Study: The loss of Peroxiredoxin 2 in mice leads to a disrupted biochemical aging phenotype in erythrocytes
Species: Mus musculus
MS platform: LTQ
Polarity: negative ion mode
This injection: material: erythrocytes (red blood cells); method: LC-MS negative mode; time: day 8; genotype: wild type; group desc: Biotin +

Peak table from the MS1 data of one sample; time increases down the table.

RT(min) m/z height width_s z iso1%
5.86 360.6 7.3e3 2 - -
5.86 474.4 6.8e3 2 - -
5.86 393.8 6.1e3 3 - -
5.86 903.7 6.1e3 25 - -
5.86 338.6 4.7e3 8 - -
5.86 690.4 4.5e3 4 - -
5.86 378.7 3.4e3 4 - -
5.86 224.2 3.1e3 13 - -
5.86 504.1 3.0e3 2 - -
5.86 536.8 2.8e3 4 - -
5.86 530.3 2.3e3 3 - -
5.87 508.6 4.5e3 10 - -
5.87 544.3 3.6e3 3 - -
5.87 384.7 3.5e3 3 - -
5.87 618.5 2.7e3 6 - -
5.87 436.4 1.0e4 3 - -
5.87 877.6 8.8e3 8 1 53
5.87 413.2 5.8e3 5 - -
5.87 328.4 5.7e3 2 - -
5.87 399.2 5.1e3 2 - -
5.87 449.5 4.5e3 5 - -
5.87 904.0 4.4e3 4 - -
5.87 400.4 4.4e3 3 - -
5.87 632.8 4.3e3 7 - -
5.87 620.0 4.2e3 5 - -
5.87 394.8 4.0e3 8 - -
5.87 342.4 3.3e3 9 - -
5.87 260.0 2.8e3 3 - -
5.87 268.4 2.6e3 2 - -
5.88 412.0 1.3e4 5 - -
5.88 348.5 8.4e3 2 - -
5.88 395.4 7.7e3 3 - -
5.88 374.5 6.1e3 8 - -
5.88 714.7 4.5e3 2 - -
5.88 335.4 3.8e3 4 - -
5.88 606.5 3.8e3 4 - -
5.88 366.5 3.2e3 5 - -
5.89 884.0 9.6e3 9 - -
5.89 819.5 9.5e3 7 - -
5.89 659.6 9.4e3 5 - -
5.89 839.4 8.2e3 7 1 83
5.89 555.7 7.2e3 3 - -
5.89 863.5 6.9e3 3 - -
5.89 869.6 5.8e3 5 - -
5.89 653.5 5.6e3 2 - -
5.89 370.8 4.7e3 4 - -
5.89 291.2 4.6e3 12 - -
5.89 582.5 3.2e3 4 - -
5.89 611.1 2.9e3 6 - -
5.89 737.3 2.7e3 7 - -
5.89 608.7 2.6e3 5 - -
5.89 222.2 2.4e3 3 - -
5.89 526.2 2.1e3 4 - -
5.89 524.3 9.0e3 2 - -
5.89 857.6 8.5e3 4 - -
5.89 336.4 7.7e3 5 - -
5.89 689.2 5.7e3 5 - -
5.89 258.4 5.5e3 6 - -
5.89 390.8 4.8e3 2 - -
5.89 393.5 4.2e3 8 - -
5.89 100.2 4.0e3 13 - -
5.89 554.8 3.5e3 3 - -
5.89 217.1 3.4e3 19 - -
5.89 471.2 3.0e3 7 - -
5.89 624.9 2.8e3 8 - -
5.89 764.5 2.7e3 6 - -
5.89 246.2 2.7e3 3 - -
5.89 528.5 2.2e3 4 - -
5.90 392.4 7.6e3 3 - -
5.90 412.6 6.5e3 3 - -
5.90 640.4 5.6e3 3 1 35
5.90 542.6 5.4e3 2 - -
5.90 891.8 4.5e3 8 - -
5.90 466.4 4.2e3 7 - -
5.90 323.1 3.0e3 2 - -
5.90 816.8 2.8e3 4 - -
5.90 452.6 2.7e3 6 - -
5.90 389.0 2.4e3 4 - -
5.91 872.9 1.3e4 6 - -
5.91 570.0 1.2e4 2 - -
5.91 803.9 7.2e3 3 - -
5.91 399.7 3.9e3 4 - -
5.91 706.0 3.2e3 5 - -
5.91 202.2 2.7e3 2 - -
5.91 630.8 2.5e3 4 - -
5.91 538.7 2.5e3 5 - -
5.92 556.1 1.1e4 3 - -
5.92 397.7 9.1e3 8 - -
5.92 341.3 6.8e3 13 - -
5.92 373.5 6.4e3 4 - -
5.92 326.4 5.2e3 5 - -
5.92 687.3 4.7e3 3 - -
5.92 457.4 3.3e3 8 - -
5.92 590.3 3.3e3 8 - -
5.92 745.6 2.9e3 7 - -
5.92 578.2 1.9e3 4 - -
5.92 438.4 7.2e3 5 - -
5.92 613.0 4.3e3 3 - -
5.92 590.7 2.6e3 2 - -
5.92 142.1 1.7e3 5 - -
5.93 250.3 1.3e4 9 - -
5.93 464.4 9.1e3 9 - -
5.93 295.3 8.3e3 16 - -
5.93 725.1 4.5e3 3 - -
5.93 340.5 4.3e3 2 - -
5.93 416.7 3.8e3 6 - -
5.93 767.7 3.3e3 6 - -
5.93 931.2 2.9e3 3 - -
5.93 454.6 2.9e3 3 - -
5.93 467.8 2.3e3 5 - -
5.93 572.1 1.6e3 3 - -
5.94 884.8 9.4e3 5 - -
5.94 462.4 9.0e3 2 - -
5.94 882.0 7.2e3 7 - -
5.94 612.0 5.3e3 4 - -
5.94 425.4 5.1e3 7 - -
5.94 818.0 4.3e3 2 - -
5.94 693.5 4.0e3 12 - -
5.94 632.8 4.0e3 6 - -
5.94 458.7 3.9e3 2 - -
5.94 356.9 3.9e3 9 - -
5.94 204.3 3.6e3 5 - -
5.94 440.5 3.0e3 8 - -
5.94 272.3 2.6e3 14 - -
5.94 670.5 2.1e3 3 - -
5.94 722.1 6.5e3 4 - -
5.94 882.5 5.3e3 4 - -
5.94 304.4 2.8e3 3 - -
5.94 428.6 2.4e3 5 - -
5.95 651.8 7.2e3 6 - -
5.95 225.2 6.9e3 10 - -
5.95 398.9 6.8e3 12 - -
5.95 775.8 5.8e3 5 - -
5.95 389.5 5.8e3 3 - -
5.95 868.3 5.1e3 10 - -
5.95 463.4 4.6e3 2 - -
5.95 203.1 4.5e3 14 - -
5.95 704.5 4.5e3 3 - -
5.95 904.5 3.3e3 3 - -
5.95 422.6 2.9e3 4 - -
5.95 627.6 2.2e3 2 - -
5.96 226.3 4.4e3 8 - -
5.96 369.4 4.0e3 9 - -
5.96 784.4 3.3e3 8 - -
5.96 388.5 3.2e3 4 - -
5.96 679.9 2.6e3 3 - -
5.96 850.2 2.2e3 3 - -
5.96 292.2 2.1e3 4 - -
5.96 421.3 8.2e3 7 - -
5.96 201.2 6.1e3 11 - -
5.96 507.6 5.2e3 15 - -
5.96 642.3 4.8e3 3 - -
5.96 737.9 4.2e3 2 - -
5.96 724.6 4.0e3 3 - -
5.96 658.5 3.3e3 3 - -
5.96 216.2 3.1e3 12 - -
5.96 487.2 3.0e3 4 - -
5.96 623.6 2.9e3 8 - -
5.96 468.5 2.5e3 2 - -
5.96 290.5 1.7e3 4 - -
5.96 427.4 1.7e3 3 - -
5.97 337.3 7.7e3 3 - -
5.97 456.3 3.2e3 11 - -
5.97 710.5 2.9e3 6 - -
5.97 384.5 2.5e3 3 - -
5.97 370.3 2.3e3 6 - -
5.97 238.4 2.2e3 5 - -
5.98 667.4 1.2e4 2 1 42
5.98 792.5 8.0e3 6 - -
5.98 653.6 7.9e3 11 1 59
5.98 595.4 4.9e3 12 - -
5.98 521.5 4.0e3 3 - -
5.98 160.1 3.9e3 13 - -
5.98 196.1 3.8e3 9 - -
5.98 640.4 3.7e3 6 - -
5.98 402.3 3.3e3 8 - -
5.98 378.4 2.7e3 2 - -
5.98 567.9 2.7e3 2 - -
5.98 467.4 2.6e3 3 - -
5.98 665.8 1.2e4 14 - -
5.98 635.7 1.0e4 19 - -
5.98 595.8 9.0e3 4 1 54
5.98 788.8 7.5e3 3 - -
5.98 691.1 7.1e3 2 - -
5.98 689.7 5.8e3 3 - -
5.98 708.6 5.2e3 5 - -
5.98 682.5 3.5e3 7 - -
5.98 387.3 3.0e3 4 - -
5.99 373.2 1.1e4 3 - -
5.99 314.3 9.7e3 7 - -
5.99 401.2 5.4e3 5 - -
5.99 357.5 5.2e3 8 - -
5.99 905.3 3.3e3 2 - -
5.99 400.0 3.2e3 4 - -
5.99 547.4 1.8e3 3 - -
6.00 340.4 7.8e3 2 - -
6.00 242.7 7.8e3 4 - -
6.00 400.8 7.0e3 4 - -
6.00 355.3 6.3e3 4 - -
6.00 239.1 6.3e3 8 - -
